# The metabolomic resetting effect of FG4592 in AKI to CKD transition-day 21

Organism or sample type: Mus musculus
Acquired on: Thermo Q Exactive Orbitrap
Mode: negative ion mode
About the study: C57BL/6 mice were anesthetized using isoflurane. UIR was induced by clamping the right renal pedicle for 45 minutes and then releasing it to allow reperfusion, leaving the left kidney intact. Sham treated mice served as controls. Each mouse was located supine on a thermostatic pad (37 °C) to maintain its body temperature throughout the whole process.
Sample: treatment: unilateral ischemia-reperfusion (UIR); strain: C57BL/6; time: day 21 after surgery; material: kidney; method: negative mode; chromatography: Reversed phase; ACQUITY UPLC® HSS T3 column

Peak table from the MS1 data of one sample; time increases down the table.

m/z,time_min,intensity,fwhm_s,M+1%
164.067,13.16,3.8e4,9,-
546.285,13.18,3.6e5,5,-
558.283,13.18,1.3e5,8,-
359.224,13.18,1.2e5,6,-
465.319,13.18,1.0e5,20,-
223.082,13.18,7.0e4,40,-
527.319,13.18,6.3e4,11,-
196.984,13.18,6.2e4,71,-
136.998,13.21,7.8e5,6,-
438.299,13.21,1.7e5,18,-
776.547,13.21,7.0e4,14,-
837.549,13.21,3.6e4,16,-
286.185,13.23,2.3e5,12,-
315.254,13.23,1.6e5,8,-
141.029,13.23,1.1e5,340,-
515.125,13.23,7.8e4,9,-
504.310,13.23,7.3e4,11,-
434.238,13.26,7.2e5,5,-
125.034,13.26,3.6e5,91,-
464.316,13.26,3.1e5,46,-
539.076,13.26,1.9e5,46,-
300.255,13.26,1.4e5,6,-
317.213,13.28,2.0e5,6,-
459.291,13.28,2.0e5,26,47
147.029,13.28,1.8e5,398,-
481.237,13.28,1.7e5,9,-
152.885,13.28,1.0e5,15,-
269.034,13.28,8.9e4,12,-
118.014,13.28,6.6e4,17,-
215.009,13.31,6.0e5,226,-
465.128,13.31,4.5e5,54,-
142.923,13.31,4.3e5,23,15
112.998,13.31,3.6e5,62,-
422.080,13.31,3.5e5,12,28
243.196,13.31,2.9e5,8,-
150.888,13.31,2.7e5,20,-
123.007,13.31,9.4e4,213,-
834.554,13.31,9.2e4,17,-
423.243,13.31,9.0e4,45,-
393.017,13.31,8.3e4,31,-
486.148,13.31,6.8e4,14,-
111.007,13.31,6.6e4,94,-
858.680,13.31,6.0e4,12,-
722.514,13.31,5.9e4,9,-
395.061,13.33,6.6e5,9,24
533.289,13.33,6.1e5,12,31
100.932,13.33,5.3e5,15,-
524.094,13.33,2.5e5,31,-
466.124,13.33,2.4e5,49,-
210.077,13.33,1.5e5,11,-
139.014,13.33,1.3e5,70,-
165.018,13.33,7.2e4,9,-
257.070,13.33,6.6e4,29,-
118.040,13.33,6.2e4,20,-
118.964,13.33,5.6e4,14,-
154.946,13.33,5.4e4,18,-
191.103,13.33,3.6e4,11,-
277.181,13.36,6.2e5,11,-
269.213,13.36,5.1e5,7,-
313.239,13.36,4.2e5,6,-
542.105,13.36,3.1e5,23,35
575.052,13.36,2.0e5,17,36
455.028,13.36,2.0e5,18,-
441.102,13.36,1.9e5,17,-
126.904,13.36,1.7e5,12,-
85.998,13.36,1.5e5,17,-
454.196,13.36,1.2e5,10,-
100.924,13.36,1.1e5,28,-
501.057,13.36,9.1e4,7,-
124.014,13.36,8.2e4,10,-
199.035,13.36,3.3e4,15,-
531.319,13.38,8.1e5,6,-
427.201,13.38,7.8e5,10,27
342.265,13.38,6.7e5,6,-
142.923,13.38,6.7e5,40,-
455.192,13.38,6.1e5,11,26
132.922,13.38,4.2e5,28,-
114.933,13.38,3.5e5,51,-
126.018,13.38,3.5e5,139,-
369.241,13.38,3.2e5,12,-
82.953,13.38,3.0e5,8,-
485.093,13.38,3.0e5,6,-
113.925,13.38,2.8e5,14,-
138.889,13.38,2.8e5,18,-
139.928,13.38,2.6e5,56,-
118.925,13.38,2.6e5,34,-
647.321,13.38,2.2e5,9,-
202.965,13.38,2.2e5,17,-
445.190,13.38,2.1e5,10,-
666.537,13.38,2.1e5,9,-
394.263,13.38,1.8e5,21,-
739.396,13.38,1.7e5,12,66
145.922,13.38,1.6e5,15,-
153.029,13.38,1.5e5,127,-
412.193,13.38,1.5e5,9,-
274.094,13.38,1.2e5,23,-
487.090,13.38,1.2e5,17,-
742.543,13.38,1.2e5,20,-
110.035,13.38,7.7e4,29,-
817.374,13.38,7.1e4,9,-
255.233,13.41,6.3e5,21,23
287.166,13.41,3.2e5,7,-
508.105,13.41,2.5e5,48,-
884.542,13.41,2.1e5,21,-
432.197,13.41,2.0e5,8,-
415.319,13.41,1.7e5,8,-
353.213,13.41,1.5e5,18,-
556.319,13.41,1.0e5,12,-
657.216,13.43,2.6e5,5,-
525.115,13.43,2.5e5,23,-
768.547,13.43,2.4e5,48,-
178.843,13.43,1.7e5,21,-
143.921,13.43,1.4e5,54,-
101.932,13.43,1.3e5,18,-
506.326,13.43,1.2e5,14,-
329.092,13.43,1.0e5,12,-
375.251,13.46,7.4e5,6,-
336.255,13.46,4.4e5,6,-
92.673,13.46,2.7e5,14,-
447.252,13.46,1.4e5,6,-
109.932,13.46,1.3e5,52,-
117.918,13.46,1.1e5,21,-
132.867,13.46,1.1e5,34,-
180.841,13.46,1.1e5,21,-
102.026,13.46,1.1e5,130,-
256.072,13.46,9.9e4,28,-
89.175,13.46,4.0e4,6,-
315.254,13.48,3.5e5,5,-
609.215,13.48,2.6e5,11,-
285.077,13.48,2.2e5,455,-
233.154,13.48,1.6e5,8,-
138.959,13.48,1.1e5,48,-
311.223,13.48,1.1e5,32,-
232.924,13.48,1.0e5,26,-
805.575,13.48,8.6e4,40,-
525.095,13.48,7.5e4,32,-
466.297,13.51,6.5e5,6,33
347.011,13.51,3.5e5,28,23
616.363,13.51,2.7e5,12,35
540.077,13.51,1.0e5,43,-
257.212,13.51,8.2e4,51,-
135.049,13.51,6.8e4,43,-
847.589,13.51,6.0e4,18,-
303.200,13.54,3.1e5,12,-
293.213,13.54,3.1e5,14,-
462.099,13.54,1.6e5,40,-
331.268,13.54,1.3e5,15,-
653.163,13.54,1.3e5,34,-
586.328,13.54,1.2e5,29,-
515.125,13.54,1.1e5,31,-
558.334,13.54,8.3e4,15,-
455.354,13.54,7.1e4,31,-
519.177,13.54,6.7e4,14,-
507.104,13.56,6.1e5,49,-
409.236,13.56,5.8e5,6,24
524.336,13.56,5.7e5,14,30
449.175,13.56,4.7e5,11,-
461.268,13.56,2.4e5,6,-
486.148,13.56,1.2e5,33,-
159.029,13.56,1.1e5,49,-
508.341,13.56,9.2e4,20,-
150.000,13.56,8.6e4,68,-
184.061,13.56,7.8e4,15,-
171.138,13.56,7.5e4,14,-
716.525,13.56,7.0e4,29,-
309.208,13.59,1.8e5,9,-
360.300,13.59,7.6e4,22,-
89.175,13.59,5.1e4,12,-
498.264,13.61,6.5e5,8,-
434.238,13.61,1.1e5,8,-
151.998,13.61,1.1e5,39,-
190.014,13.61,6.7e4,19,-
353.980,13.61,6.5e4,8,-
194.082,13.64,4.8e5,6,-
305.213,13.64,2.6e5,6,-
465.057,13.64,1.2e5,39,-
226.065,13.64,6.3e4,12,-
535.305,13.67,3.3e5,5,-
359.296,13.67,3.0e5,23,-
375.185,13.67,1.8e5,19,-
492.317,13.67,1.3e5,6,-
503.146,13.67,8.9e4,12,-
153.867,13.67,6.3e4,19,-
541.074,13.67,4.6e4,12,-
832.537,13.67,4.2e4,11,-
92.955,13.67,3.8e4,26,-
371.066,13.69,3.9e5,8,-
159.938,13.69,7.2e4,26,-
118.040,13.69,6.6e4,31,-
147.019,13.69,4.9e4,11,-
117.054,13.69,4.1e4,11,-
686.332,13.72,5.0e5,6,-
295.228,13.72,3.9e5,9,-
151.014,13.72,2.1e5,31,-
327.218,13.72,9.4e4,37,-
287.089,13.72,8.5e4,25,-
149.999,13.72,8.2e4,14,-
153.055,13.72,6.5e4,22,-
738.510,13.72,5.7e4,14,-
85.173,13.72,4.5e4,22,-
148.043,13.75,7.2e5,51,-
118.050,13.75,5.6e5,101,-
351.185,13.75,4.7e5,11,18
357.123,13.75,2.4e5,8,-
862.598,13.75,2.4e5,49,-
481.333,13.75,2.2e5,14,-
487.090,13.75,1.6e5,8,-
435.252,13.75,1.5e5,9,-
311.118,13.75,1.4e5,8,-
745.552,13.75,1.0e5,40,-
186.113,13.75,8.2e4,9,-
743.546,13.75,4.8e4,12,-
315.197,13.77,4.9e5,5,-
782.500,13.77,3.0e5,57,-
656.344,13.77,1.8e5,6,-
482.337,13.77,1.2e5,9,-
161.035,13.77,6.9e4,19,-
699.498,13.77,6.6e4,17,-
279.197,13.80,7.5e5,6,-
323.223,13.80,7.0e5,6,-
423.253,13.80,2.6e5,5,-
267.233,13.80,1.7e5,17,-
554.384,13.80,9.2e4,23,-
155.045,13.80,8.3e4,36,-
858.680,13.80,7.7e4,34,-
834.559,13.80,7.0e4,19,-
212.999,13.80,5.6e4,12,-
769.551,13.80,5.2e4,9,-
641.377,13.80,5.1e4,14,-
461.099,13.82,4.3e5,42,-
351.255,13.82,1.6e5,11,-
395.257,13.82,1.6e5,6,-
117.074,13.82,1.4e5,33,-
509.102,13.82,1.3e5,49,-
299.260,13.82,1.3e5,22,-
339.233,13.82,1.3e5,37,-
585.082,13.82,1.0e5,9,-
526.115,13.82,1.0e5,11,-
639.201,13.82,9.7e4,15,-
463.096,13.82,8.9e4,28,-
562.225,13.82,6.3e4,20,-
112.984,13.85,6.3e5,17,-
562.316,13.85,2.4e5,12,-
92.672,13.85,2.0e5,12,-
872.603,13.85,1.3e5,40,65
309.208,13.85,1.1e5,8,-
149.987,13.85,1.1e5,34,-
407.248,13.85,8.2e4,14,-
392.256,13.85,7.2e4,15,-
801.550,13.85,6.5e4,20,-
83.023,13.85,6.1e4,25,-
158.045,13.85,5.0e4,16,-
624.226,13.87,6.5e5,6,-
312.255,13.87,5.2e5,9,24
165.934,13.87,3.7e5,34,-
121.003,13.87,2.8e5,98,-
546.282,13.87,2.5e5,6,-
249.150,13.87,1.9e5,6,-
910.555,13.87,1.9e5,20,-
233.154,13.87,1.7e5,9,-
216.853,13.87,1.4e5,25,-
140.034,13.87,1.3e5,36,-
128.070,13.87,1.3e5,49,-
863.602,13.87,1.3e5,49,-
164.009,13.87,1.3e5,81,-
150.000,13.87,1.0e5,12,-
380.274,13.87,8.3e4,14,-
404.130,13.87,7.8e4,26,-
870.625,13.87,7.6e4,33,-
839.592,13.87,7.1e4,12,-
89.175,13.87,6.9e4,14,-
816.578,13.90,4.4e5,48,-
804.570,13.90,3.1e5,51,-
118.003,13.90,3.1e5,57,-
437.268,13.90,3.1e5,9,-
507.315,13.90,2.2e5,11,-
110.006,13.90,1.8e5,72,-
808.515,13.90,1.2e5,33,-
434.264,13.90,1.1e5,15,-
529.316,13.90,1.1e5,19,-
241.083,13.90,1.0e5,17,-
221.082,13.90,9.3e4,49,-
847.445,13.90,7.9e4,19,-
126.928,13.90,7.8e4,23,-
216.013,13.90,7.3e4,25,-
127.050,13.90,6.0e4,26,-
745.504,13.90,5.1e4,9,-
449.313,13.92,2.3e5,22,-
227.077,13.92,2.2e5,137,-
787.535,13.92,1.9e5,46,-
358.243,13.92,1.8e5,6,-
774.544,13.92,1.5e5,45,69
800.546,13.92,1.2e5,14,-
148.060,13.92,1.1e5,15,-
157.086,13.92,1.1e5,31,-
409.246,13.92,1.0e5,19,-
876.577,13.92,1.0e5,14,-
291.197,13.92,1.0e5,5,-
178.025,13.92,1.0e5,37,-
239.077,13.92,9.5e4,33,-
381.247,13.92,8.4e4,8,-
455.251,13.95,6.6e5,40,29
844.573,13.95,6.0e5,46,60
887.567,13.95,5.7e5,23,55
327.112,13.95,4.5e5,40,16
106.003,13.95,3.1e5,52,-
829.582,13.95,2.8e5,54,-
279.233,13.95,2.5e5,49,-
165.074,13.95,2.4e5,141,-
109.998,13.95,2.1e5,72,-
831.597,13.95,2.1e5,49,49
886.554,13.95,1.9e5,48,-
93.008,13.95,1.9e5,89,-
824.547,13.95,1.8e5,49,37
527.320,13.95,1.7e5,26,-
393.268,13.95,1.6e5,26,-
142.086,13.95,1.5e5,34,-
147.044,13.95,1.1e5,114,-
516.319,13.95,1.0e5,11,-
586.328,13.95,9.3e4,9,-
377.249,13.95,9.3e4,12,-
749.527,13.95,8.8e4,43,-
313.239,13.95,7.6e4,19,-
813.549,13.95,7.4e4,17,-
874.548,13.95,7.4e4,19,-
551.309,13.95,7.3e4,8,-
900.566,13.95,7.2e4,25,-
488.316,13.95,6.5e4,8,-
154.946,13.95,5.9e4,22,-
121.998,13.98,8.1e5,90,-
851.566,13.98,7.7e5,39,53
125.927,13.98,5.8e5,76,-
569.338,13.98,5.5e5,25,38
161.009,13.98,3.8e5,66,-
157.918,13.98,2.7e5,22,-
909.552,13.98,2.6e5,39,-
94.003,13.98,2.5e5,101,-
554.337,13.98,2.2e5,26,51
303.233,13.98,2.0e5,15,-
561.224,13.98,1.9e5,15,-
319.228,13.98,1.9e5,11,-
443.248,13.98,1.8e5,15,43
811.534,13.98,1.7e5,43,-
367.228,13.98,1.4e5,8,-
135.019,13.98,1.4e5,74,-
683.424,13.98,1.3e5,17,-
810.568,13.98,1.2e5,34,-
857.677,13.98,1.2e5,56,-
672.470,13.98,1.1e5,15,-
861.551,13.98,1.1e5,52,-
870.588,13.98,1.0e5,20,-
95.024,13.98,1.0e5,156,-
669.451,13.98,9.7e4,37,-
749.575,13.98,8.7e4,40,-
911.561,13.98,8.5e4,11,-
312.299,13.98,7.4e4,9,-
369.242,13.98,6.6e4,6,-
227.129,13.98,6.5e4,31,-
832.537,13.98,6.1e4,9,-
173.117,13.98,6.0e4,26,-
747.568,14.00,7.6e5,51,-
433.264,14.00,4.1e5,15,-
827.566,14.00,3.9e5,40,-
391.253,14.00,3.7e5,19,-
817.581,14.00,2.5e5,48,-
140.985,14.00,2.3e5,110,-
133.998,14.00,1.9e5,28,-
150.990,14.00,1.8e5,39,-
405.232,14.00,1.8e5,82,-
491.306,14.00,1.6e5,15,-
143.034,14.00,1.2e5,36,-
722.513,14.00,9.4e4,31,-
727.530,14.00,7.7e4,25,-
94.979,14.00,7.3e4,59,-
450.316,14.00,7.0e4,17,-
135.944,14.00,7.0e4,12,-
185.092,14.00,6.7e4,14,-
239.060,14.00,6.6e4,6,-
